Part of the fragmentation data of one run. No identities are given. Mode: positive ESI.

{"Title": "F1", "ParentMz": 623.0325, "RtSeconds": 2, "mz_array": [125.990, 167.999, 204.974, 250.911, 269.934, 274.934, 287.950, 289.946, 311.950, 331.955, 333.947, 351.958, 352.941, 353.958, 373.963, 393.969, 395.966, 413.978, 415.969, 416.955, 455.988, 475.995, 477.989, 478.982, 540.007, 541.008, 558.017, 623.033], "intensity_array": [9, 7, 7, 7, 8, 10, 10, 11, 10, 14, 10, 14, 9, 8, 10, 21, 10, 22, 27, 7, 23, 33, 44, 11, 100, 17, 41, 92]}

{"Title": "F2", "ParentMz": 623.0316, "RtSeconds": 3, "mz_array": [125.990, 186.964, 245.935, 266.926, 267.940, 269.941, 285.954, 289.943, 329.956, 331.955, 333.950, 336.946, 351.959, 353.950, 393.970, 395.970, 413.975, 414.984, 415.975, 455.989, 457.988, 475.993, 477.986, 540.007, 541.006, 558.017, 559.014, 623.032], "intensity_array": [7, 5, 6, 5, 5, 7, 5, 8, 9, 20, 7, 5, 8, 6, 29, 6, 7, 8, 7, 26, 5, 19, 33, 82, 15, 36, 6, 100]}

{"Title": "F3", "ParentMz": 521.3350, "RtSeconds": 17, "mz_array": [45.924, 84.078, 102.090, 103.096, 112.894, 114.891, 123.114, 129.100, 180.901, 184.171, 185.093, 185.176, 192.039, 196.018, 196.876, 202.104, 212.851, 219.084, 235.052, 290.866, 302.194, 328.146, 370.071, 385.270, 386.290, 485.358, 486.361, 487.363], "intensity_array": [3, 4, 30, 6, 13, 7, 5, 3, 7, 13, 3, 6, 3, 4, 4, 4, 4, 3, 6, 3, 14, 3, 3, 4, 3, 100, 27, 4]}

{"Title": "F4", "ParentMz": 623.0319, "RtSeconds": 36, "mz_array": [125.988, 182.968, 227.988, 269.939, 269.994, 288.929, 289.943, 331.952, 351.963, 352.946, 354.940, 371.970, 393.971, 395.967, 411.975, 413.975, 415.973, 455.986, 457.983, 475.990, 477.988, 478.991, 493.996, 540.006, 541.011, 558.016, 559.018, 623.033], "intensity_array": [5, 6, 5, 8, 5, 8, 7, 8, 7, 5, 6, 6, 18, 7, 5, 18, 14, 23, 6, 11, 25, 7, 5, 89, 7, 27, 7, 100]}

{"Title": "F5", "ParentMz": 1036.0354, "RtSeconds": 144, "mz_array": [115.036, 373.017, 414.285, 527.002, 530.340, 641.741, 644.584, 645.013, 684.733, 707.864, 727.804, 736.733, 746.906, 835.869, 851.672, 921.966, 944.001, 944.257, 945.006, 945.112, 945.500, 946.017, 949.132], "intensity_array": [13, 10, 7, 11, 15, 7, 5, 9, 8, 10, 7, 5, 6, 5, 7, 6, 100, 7, 18, 6, 14, 5, 10]}

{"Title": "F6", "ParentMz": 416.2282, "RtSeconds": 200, "mz_array": [81.069, 85.933, 98.975, 99.042, 102.093, 123.116, 124.117, 129.144, 130.040, 141.097, 144.061, 145.048, 153.067, 155.080, 156.074, 159.066, 164.987, 176.091, 202.106, 216.123, 217.129, 225.046, 242.143, 247.104, 250.862, 284.027, 292.947, 416.225], "intensity_array": [12, 13, 13, 13, 34, 24, 12, 14, 13, 13, 12, 18, 12, 12, 13, 46, 13, 15, 48, 100, 36, 12, 12, 17, 16, 12, 15, 12]}

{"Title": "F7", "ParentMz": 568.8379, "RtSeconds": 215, "mz_array": [86.093, 108.885, 110.073, 129.110, 134.061, 169.136, 200.179, 213.086, 214.084, 214.188, 230.112, 243.136, 249.130, 258.146, 270.183, 283.087, 315.141, 323.152, 339.202, 341.149, 384.791, 384.901, 404.811, 441.247, 468.248, 480.120, 508.038, 537.676], "intensity_array": [10, 10, 11, 10, 11, 14, 10, 25, 11, 10, 100, 10, 12, 11, 10, 13, 10, 13, 10, 10, 9, 9, 10, 10, 12, 11, 13, 10]}

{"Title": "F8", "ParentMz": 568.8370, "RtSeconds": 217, "mz_array": [115.095, 129.097, 133.058, 187.118, 213.090, 214.093, 225.031, 228.173, 230.114, 231.111, 232.116, 245.108, 337.144, 339.202, 351.179, 358.240, 402.156, 405.147, 420.038, 451.956, 468.243, 469.246, 480.108, 496.801, 499.295, 519.184, 520.657, 526.504], "intensity_array": [11, 19, 26, 12, 12, 11, 12, 11, 100, 19, 12, 18, 12, 12, 11, 13, 12, 12, 14, 11, 11, 30, 12, 14, 11, 13, 11, 14]}

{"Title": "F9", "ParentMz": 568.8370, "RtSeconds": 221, "mz_array": [53.084, 86.094, 98.978, 129.113, 143.123, 149.006, 159.086, 213.087, 213.145, 223.180, 226.117, 226.941, 230.112, 231.119, 249.114, 265.162, 283.127, 310.206, 329.178, 331.188, 339.211, 341.204, 372.967, 461.971, 468.246, 470.305, 488.810, 509.253], "intensity_array": [8, 7, 7, 7, 7, 7, 7, 18, 10, 8, 13, 10, 100, 14, 7, 8, 7, 8, 7, 7, 10, 7, 7, 7, 14, 7, 7, 7]}

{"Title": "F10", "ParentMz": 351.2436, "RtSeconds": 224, "mz_array": [81.067, 84.080, 95.026, 102.095, 109.031, 120.076, 123.110, 131.001, 145.104, 152.998, 160.042, 161.045, 162.048, 184.099, 187.099, 189.038, 191.082, 195.901, 197.063, 202.108, 223.049, 256.087, 261.023, 274.097, 284.188, 297.127, 305.160, 348.186], "intensity_array": [11, 16, 14, 15, 12, 14, 14, 15, 14, 14, 100, 11, 13, 11, 13, 11, 12, 12, 12, 26, 11, 11, 29, 13, 11, 11, 11, 15]}

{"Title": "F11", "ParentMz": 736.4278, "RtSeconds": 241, "mz_array": [115.031, 213.026, 213.126, 214.125, 214.881, 244.136, 273.753, 312.192, 352.226, 359.901, 361.135, 377.013, 433.138, 470.909, 524.182, 553.691, 568.897, 602.770, 606.911, 633.594, 644.009, 644.102, 644.211, 645.011, 689.432, 697.814, 717.149, 734.316], "intensity_array": [10, 7, 41, 20, 7, 7, 9, 8, 7, 9, 7, 7, 8, 7, 8, 7, 9, 9, 9, 9, 100, 9, 8, 23, 10, 9, 9, 8]}

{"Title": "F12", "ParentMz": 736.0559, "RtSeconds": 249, "mz_array": [136.059, 147.105, 191.101, 197.128, 245.146, 292.917, 377.978, 387.201, 413.112, 428.209, 448.189, 450.013, 467.787, 526.365, 528.807, 538.782, 539.032, 546.785, 548.869, 558.730, 642.965, 644.008, 645.012, 646.021, 648.046, 688.300, 724.760, 733.405], "intensity_array": [9, 7, 6, 6, 8, 6, 6, 7, 8, 6, 7, 6, 6, 7, 6, 6, 7, 9, 6, 6, 9, 100, 17, 12, 6, 11, 10, 6]}

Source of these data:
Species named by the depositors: Homo sapiens
Mass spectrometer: maXis
Preparation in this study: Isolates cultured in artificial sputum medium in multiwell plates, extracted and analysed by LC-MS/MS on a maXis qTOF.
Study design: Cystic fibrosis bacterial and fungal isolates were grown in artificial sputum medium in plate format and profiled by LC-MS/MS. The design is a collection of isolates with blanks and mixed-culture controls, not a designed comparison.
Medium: artificial sputum medium
Material: culture
Title: CF Strains ASM Media
Accession: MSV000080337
